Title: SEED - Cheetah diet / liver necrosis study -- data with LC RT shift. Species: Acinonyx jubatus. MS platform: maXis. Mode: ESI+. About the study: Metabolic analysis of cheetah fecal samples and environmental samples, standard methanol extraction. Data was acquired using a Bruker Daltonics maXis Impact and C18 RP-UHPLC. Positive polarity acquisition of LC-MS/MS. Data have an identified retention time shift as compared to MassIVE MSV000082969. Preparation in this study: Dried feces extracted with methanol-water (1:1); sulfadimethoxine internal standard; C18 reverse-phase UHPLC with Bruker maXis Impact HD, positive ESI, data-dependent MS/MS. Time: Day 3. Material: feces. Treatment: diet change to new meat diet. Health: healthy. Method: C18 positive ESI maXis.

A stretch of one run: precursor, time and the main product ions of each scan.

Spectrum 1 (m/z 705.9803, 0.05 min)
strong (>30%): 602.023 644.011 705.984
medium (5-30%): 84.959 582.024 603.029 645.016

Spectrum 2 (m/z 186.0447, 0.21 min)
strong (>30%): 84.960 86.993
medium (5-30%): 68.983 96.988 102.972 105.002 117.040 127.023 128.023 145.035
weak (<5%): 83.035 99.028 122.045 135.049

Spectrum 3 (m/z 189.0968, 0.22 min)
strong (>30%): 68.983 84.960 86.993 105.003
medium (5-30%): 70.981 87.995 88.991 96.988 99.030 107.000 117.040 123.014 145.034 147.052

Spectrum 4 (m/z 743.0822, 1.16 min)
strong (>30%): 644.009
medium (5-30%): 122.059 210.049 645.014
weak (<5%): 646.016

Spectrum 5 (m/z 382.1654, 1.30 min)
strong (>30%): 184.028 202.039 220.051
medium (5-30%): 156.033 174.044 185.030 203.041 255.100 283.095
weak (<5%): 84.962 102.970 138.021 204.043 301.104

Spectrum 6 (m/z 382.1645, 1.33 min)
strong (>30%): 184.027 202.038
medium (5-30%): 84.959 156.033 174.043 203.046 220.048 283.095
weak (<5%): 185.029 192.057 301.105

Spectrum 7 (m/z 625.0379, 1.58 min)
strong (>30%): 622.028
medium (5-30%): 540.006 623.031
weak (<5%): 477.989 558.017

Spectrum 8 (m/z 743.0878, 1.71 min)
strong (>30%): 622.029 644.009
medium (5-30%): 105.070 122.058 122.097 623.033 645.018
weak (<5%): 106.074 540.011 624.035

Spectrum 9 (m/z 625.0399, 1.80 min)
strong (>30%): 622.029
medium (5-30%): 540.007 623.032
weak (<5%): 477.990 558.017

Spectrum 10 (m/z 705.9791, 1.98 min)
strong (>30%): 644.011 705.980
medium (5-30%): 84.959 582.013 602.023 645.010 685.970

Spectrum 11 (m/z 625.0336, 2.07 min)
strong (>30%): 622.029
medium (5-30%): 540.006 623.033
weak (<5%): 477.991 558.017

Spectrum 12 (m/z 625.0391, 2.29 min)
strong (>30%): 622.029
medium (5-30%): 540.006 623.032
weak (<5%): 393.972 475.994 477.990 558.016

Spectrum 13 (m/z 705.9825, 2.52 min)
strong (>30%): 602.020 644.007 705.982
medium (5-30%): 582.031 603.022 645.016 659.962

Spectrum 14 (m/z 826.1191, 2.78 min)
strong (>30%): 622.029
medium (5-30%): 188.071 205.101 623.031

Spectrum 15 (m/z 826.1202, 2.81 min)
strong (>30%): 188.070 622.028
medium (5-30%): 205.097 623.031

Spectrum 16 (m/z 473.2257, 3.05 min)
strong (>30%): 195.076 223.071
medium (5-30%): 116.071 196.079 213.085 224.073 294.146 322.135
weak (<5%): 157.097 179.083 187.108 214.118 232.141 295.151

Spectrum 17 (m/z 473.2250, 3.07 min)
strong (>30%): 195.076 223.071
medium (5-30%): 116.070 187.107 196.081 224.073 294.143 322.141
weak (<5%): 157.098 213.085 214.118

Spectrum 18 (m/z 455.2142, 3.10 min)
strong (>30%): 195.076 223.072
medium (5-30%): 94.066 132.064 196.080 224.073 294.145
weak (<5%): 116.069 129.102 133.075 167.055 223.107 237.126 265.120

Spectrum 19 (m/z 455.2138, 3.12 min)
strong (>30%): 195.077 223.071
medium (5-30%): 116.071 196.081 224.073 294.144 322.140
weak (<5%): 167.080 232.143

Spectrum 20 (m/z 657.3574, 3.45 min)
strong (>30%): 187.108 274.140 443.264 471.257
medium (5-30%): 157.099 185.091 214.119 285.153 301.152 354.178 356.229 384.224 453.247 657.359

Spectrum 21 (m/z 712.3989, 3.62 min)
strong (>30%): 414.235
medium (5-30%): 155.083 172.108 226.119 228.133 260.160 283.143 317.184 396.226 415.237 416.243 485.272 524.281 712.399

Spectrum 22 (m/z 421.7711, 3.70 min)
strong (>30%): 86.097 169.096 187.143
medium (5-30%): 116.073 120.078 141.103 147.114 173.129 197.127 230.146 248.163 268.166 269.169 419.266

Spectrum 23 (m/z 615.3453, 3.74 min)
strong (>30%): 613.367
medium (5-30%): 175.120 187.144 271.172 393.256
weak (<5%): 86.095 158.092 176.121 197.127 226.118 326.172

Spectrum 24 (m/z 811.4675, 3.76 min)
strong (>30%): 311.172 528.277 529.282
medium (5-30%): 185.128 212.106 229.128 283.179 284.186 354.211 382.209 383.215 594.365 665.401 811.461

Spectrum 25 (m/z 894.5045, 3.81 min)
strong (>30%): 229.153 482.297 666.356 667.358 894.506
medium (5-30%): 254.152 257.124 285.158 302.184 410.240 413.212 483.301 638.363 649.334

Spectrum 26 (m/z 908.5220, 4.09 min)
strong (>30%): 383.229 526.298 908.521
medium (5-30%): 229.154 286.174 384.232 410.238 413.220 427.232 482.305 498.305 499.297 508.288 509.289

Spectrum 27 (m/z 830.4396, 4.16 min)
strong (>30%): 589.298 590.300 830.441
medium (5-30%): 171.076 242.148 263.139 270.144 320.162 327.165 398.204 483.294 511.289 538.284 568.311

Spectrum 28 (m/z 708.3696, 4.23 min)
strong (>30%): 414.233
medium (5-30%): 155.082 189.124 198.123 226.120 267.148 283.139 295.144 317.183 345.191 415.238
weak (<5%): 120.083 227.121 373.184

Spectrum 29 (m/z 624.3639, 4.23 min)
strong (>30%): 622.029
medium (5-30%): 540.007
weak (<5%): 477.990 558.016

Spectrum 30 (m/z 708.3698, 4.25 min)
strong (>30%): 414.235
medium (5-30%): 155.084 189.123 226.119 227.122 260.161 283.138 299.170 301.155 345.180 410.247 415.241 708.372
weak (<5%): 416.234

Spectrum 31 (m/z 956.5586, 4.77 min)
strong (>30%): 229.154 383.230
medium (5-30%): 155.081 230.157 268.156 286.177 365.215 384.233 623.351 736.439 807.466 906.542
weak (<5%): 594.373 907.541

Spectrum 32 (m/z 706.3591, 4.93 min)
strong (>30%): 458.208 459.213 706.361
medium (5-30%): 460.218 582.284 644.011
weak (<5%): 459.163 583.289

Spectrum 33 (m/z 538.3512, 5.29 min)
strong (>30%): 538.353
medium (5-30%): 462.228 479.230 536.373
weak (<5%): 481.248

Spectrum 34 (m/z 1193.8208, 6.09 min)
strong (>30%): 413.267
medium (5-30%): 414.270 803.544 804.546
weak (<5%): 415.274 431.278

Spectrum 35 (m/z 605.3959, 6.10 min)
strong (>30%): 408.242 408.744 409.249 417.248 426.253 426.755 427.217 445.226
medium (5-30%): 325.253 371.258 400.245 409.752 417.749 427.255

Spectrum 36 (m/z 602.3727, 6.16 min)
strong (>30%): 408.243 408.745 417.248 426.253 426.755 445.228
medium (5-30%): 325.253 353.249 371.259 409.247 417.749 427.216 427.255 446.231

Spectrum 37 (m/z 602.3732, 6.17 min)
strong (>30%): 408.242 417.244 426.252 426.755 427.214 445.226
medium (5-30%): 325.251 353.251 371.257 408.746 409.248 417.747 427.257 463.237

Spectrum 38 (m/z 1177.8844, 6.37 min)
strong (>30%): 357.279
medium (5-30%): 339.268 358.282 375.289 785.592 786.597
weak (<5%): 359.285 373.274 376.293

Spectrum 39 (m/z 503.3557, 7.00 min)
strong (>30%): 501.356 503.355
weak (<5%): 104.108 443.251 445.256

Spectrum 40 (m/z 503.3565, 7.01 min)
strong (>30%): 503.355
medium (5-30%): 501.354

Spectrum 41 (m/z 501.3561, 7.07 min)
strong (>30%): 501.355
weak (<5%): 469.270

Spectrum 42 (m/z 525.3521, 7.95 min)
strong (>30%): 525.351 525.850

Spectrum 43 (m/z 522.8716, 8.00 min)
strong (>30%): 447.291

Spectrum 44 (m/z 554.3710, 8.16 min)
strong (>30%): 554.372
weak (<5%): 115.965 389.252 447.293

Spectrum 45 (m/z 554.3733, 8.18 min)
strong (>30%): 554.371
weak (<5%): 117.092 184.890 447.298

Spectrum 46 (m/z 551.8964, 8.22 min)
strong (>30%): 80.948 184.887

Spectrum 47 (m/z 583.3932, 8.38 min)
strong (>30%): 583.395
weak (<5%): 581.363

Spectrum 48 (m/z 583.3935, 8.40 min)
strong (>30%): 583.395
weak (<5%): 558.011 563.384

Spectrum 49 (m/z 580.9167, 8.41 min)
strong (>30%): 117.089 175.129 448.294

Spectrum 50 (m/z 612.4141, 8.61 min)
strong (>30%): 612.413
weak (<5%): 233.182 447.291

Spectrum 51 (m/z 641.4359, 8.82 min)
strong (>30%): 641.435
medium (5-30%): 121.015 137.009 171.015 391.304
weak (<5%): 153.005 373.308 392.311 393.312

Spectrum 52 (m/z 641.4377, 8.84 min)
strong (>30%): 641.437
medium (5-30%): 121.012 137.008
weak (<5%): 117.091 139.004 153.004 155.022 171.014 373.297 391.303

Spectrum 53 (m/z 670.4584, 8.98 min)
strong (>30%): 670.455
medium (5-30%): 117.094 121.015 137.009 153.001 162.910 167.056 171.014 331.213

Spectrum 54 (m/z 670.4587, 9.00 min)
strong (>30%): 670.457
medium (5-30%): 137.009 352.798

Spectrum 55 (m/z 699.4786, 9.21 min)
strong (>30%): 699.478 699.976

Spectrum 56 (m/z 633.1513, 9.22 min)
strong (>30%): 633.151
medium (5-30%): 355.068 357.068
weak (<5%): 73.049 223.065 225.059 285.011 287.008 299.059 300.063 301.061 356.072 358.070 361.033

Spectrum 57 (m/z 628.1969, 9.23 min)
strong (>30%): 223.064 285.010 299.060 355.070 356.071
medium (5-30%): 225.043 266.997 281.052 297.084 300.060 341.018 357.068 359.031 371.103

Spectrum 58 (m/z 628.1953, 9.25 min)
strong (>30%): 223.064 225.044 285.010 299.064 355.071 356.071
medium (5-30%): 266.999 281.054 286.015 357.068 359.028 371.100 429.090 625.032

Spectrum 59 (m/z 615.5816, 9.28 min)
strong (>30%): 615.581
medium (5-30%): 475.191

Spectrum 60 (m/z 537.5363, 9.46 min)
strong (>30%): 282.281 495.301
medium (5-30%): 184.890 256.265 281.294 283.283 299.307 496.301

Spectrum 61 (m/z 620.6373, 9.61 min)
strong (>30%): 477.990 540.007 558.019
medium (5-30%): 289.943 291.941 331.955 351.962 393.973 413.980 415.974 455.989 457.985 475.997 541.009

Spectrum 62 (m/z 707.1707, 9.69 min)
strong (>30%): 707.170
medium (5-30%): 357.074
weak (<5%): 190.900 223.064 225.047 285.008 299.064 300.063 341.021 355.073 356.076 358.070 361.032 371.102

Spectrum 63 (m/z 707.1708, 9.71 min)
strong (>30%): 707.170
medium (5-30%): 299.063 356.075 357.071
weak (<5%): 223.061 225.061 227.037 267.000 287.006 300.062 301.061 355.069 360.033 361.027

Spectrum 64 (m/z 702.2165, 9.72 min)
strong (>30%): 223.065 299.060 355.071 356.070 359.029 429.089
medium (5-30%): 225.042 266.999 281.052 285.014 341.017 357.069 371.102 372.103

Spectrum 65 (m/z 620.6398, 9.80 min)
strong (>30%): 477.990 540.008 558.018
medium (5-30%): 331.956 351.961 393.971 413.979 415.973 455.989 457.986 475.993 541.010
weak (<5%): 289.947 559.018

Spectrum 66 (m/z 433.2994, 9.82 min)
strong (>30%): 164.985 179.002 180.981 194.995 197.012 210.990 213.006 214.987 229.002
medium (5-30%): 196.974 198.991 267.090 281.106 433.301

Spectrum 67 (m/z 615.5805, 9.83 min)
strong (>30%): 615.583
weak (<5%): 80.950

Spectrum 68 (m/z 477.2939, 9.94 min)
strong (>30%): 253.043 309.105
medium (5-30%): 121.015 147.116 251.049 254.044 271.051 310.109 349.139 365.165 366.173
weak (<5%): 171.013 327.117 363.169

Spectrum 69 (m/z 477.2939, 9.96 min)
strong (>30%): 253.044 309.107
medium (5-30%): 121.013 147.117 177.009 251.049 253.005 254.049 271.054 307.111 327.115 365.167 366.183
weak (<5%): 383.181

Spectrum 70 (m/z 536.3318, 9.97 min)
strong (>30%): 253.043 282.280 309.105 365.168
medium (5-30%): 254.047 281.296 283.283 299.306 310.112 327.116 366.169 383.180 421.234 499.279

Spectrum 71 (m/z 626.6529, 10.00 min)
strong (>30%): 623.034 624.034
medium (5-30%): 190.899 456.986 478.999 541.012 542.011 559.023 622.033 625.033
weak (<5%): 289.953 394.976 476.001 540.011

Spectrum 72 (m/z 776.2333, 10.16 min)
strong (>30%): 299.062 355.070 356.073 359.029
medium (5-30%): 149.044 223.063 225.042 267.002 281.051 285.009 341.020 357.070 371.103 429.086

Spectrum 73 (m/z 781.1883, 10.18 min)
strong (>30%): 781.189
medium (5-30%): 223.063 266.999 285.011 287.008 299.066 301.062 355.070 356.070 357.069 358.070 359.029 361.032 372.105

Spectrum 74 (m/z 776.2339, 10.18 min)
strong (>30%): 355.072 359.028
medium (5-30%): 223.065 225.041 281.052 285.010 299.063 341.019 356.071 357.067 360.026 371.101 429.090 430.091

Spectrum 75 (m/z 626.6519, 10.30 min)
strong (>30%): 623.033 624.033
medium (5-30%): 190.901 476.999 477.991 478.998 540.003 541.010 542.009 625.033
weak (<5%): 289.946 332.959 394.970 456.997

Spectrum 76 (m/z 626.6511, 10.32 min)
strong (>30%): 623.033 624.036
medium (5-30%): 477.999 478.990 541.010 542.016 559.021 625.035
weak (<5%): 353.953 393.974 415.978 480.003 540.003 560.030

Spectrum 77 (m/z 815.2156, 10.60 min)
strong (>30%): 239.095 299.062 355.071
medium (5-30%): 149.044 221.085 225.043 281.052 285.011 300.064 344.980 356.069 357.066 359.028 415.038

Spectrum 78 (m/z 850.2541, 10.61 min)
strong (>30%): 299.061 355.070 356.073
medium (5-30%): 223.062 281.053 285.013 300.063 341.018 357.066 359.028 371.100 372.101 429.090 430.089

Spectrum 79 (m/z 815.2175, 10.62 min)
strong (>30%): 239.094 281.051 299.062 355.070 356.071
medium (5-30%): 149.047 167.056 221.085 225.045 285.007 300.063 357.068 359.033 415.037

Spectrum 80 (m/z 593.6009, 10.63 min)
strong (>30%): 309.327 310.311
medium (5-30%): 299.061 311.314 312.301 327.339 433.296 434.290
weak (<5%): 179.005 197.011 210.992

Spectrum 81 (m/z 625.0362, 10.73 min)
strong (>30%): 622.030
medium (5-30%): 540.007 623.032
weak (<5%): 477.990 558.017

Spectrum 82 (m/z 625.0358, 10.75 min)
strong (>30%): 622.030
medium (5-30%): 540.007 623.033
weak (<5%): 475.995 477.990 558.017

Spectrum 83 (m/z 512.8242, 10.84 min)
strong (>30%): 254.248 282.279 283.282
medium (5-30%): 121.013 226.221 253.265 255.251 271.273 310.315 318.798 336.798 363.787 408.789 426.797

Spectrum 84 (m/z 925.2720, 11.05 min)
strong (>30%): 355.071 356.072 357.070 359.029 371.101 429.090 922.007
medium (5-30%): 223.065 285.012 299.062 430.091 431.090 445.119 923.013

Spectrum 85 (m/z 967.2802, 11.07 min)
strong (>30%): 299.064 355.072 359.029 429.089
medium (5-30%): 149.043 223.061 239.090 285.009 341.020 356.073 357.071 371.098 430.088 431.085

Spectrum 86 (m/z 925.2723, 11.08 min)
strong (>30%): 355.071 356.072 357.069 371.101 429.090 922.010
medium (5-30%): 223.064 281.051 285.009 299.063 359.028 372.102 430.090 445.119

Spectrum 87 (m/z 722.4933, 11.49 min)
strong (>30%): 495.267 551.328 685.437 686.440
medium (5-30%): 439.206 496.273 552.337 607.393 608.397 663.457 664.461

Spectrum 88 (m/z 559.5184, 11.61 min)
strong (>30%): 559.516
weak (<5%): 118.972

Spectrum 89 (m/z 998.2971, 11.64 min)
strong (>30%): 355.070 371.099 429.087
medium (5-30%): 281.050 285.012 299.061 341.017 356.071 357.071 358.070 359.028 372.099 430.089 445.120

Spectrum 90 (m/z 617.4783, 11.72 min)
strong (>30%): 477.994 540.006 559.519 560.524
medium (5-30%): 289.947 351.963 393.970 413.981 415.978 455.992 475.996 558.017 561.527 615.578

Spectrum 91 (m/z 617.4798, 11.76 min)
strong (>30%): 477.992 540.008 559.520 560.521
medium (5-30%): 269.933 289.943 393.968 415.975 455.990 475.994 558.017 561.529 615.578
weak (<5%): 478.976

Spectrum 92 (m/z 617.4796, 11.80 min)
strong (>30%): 455.989 475.994 477.993 540.009 558.014 559.521 560.521 615.579
medium (5-30%): 290.928 331.952 393.965 413.971 415.976 457.987
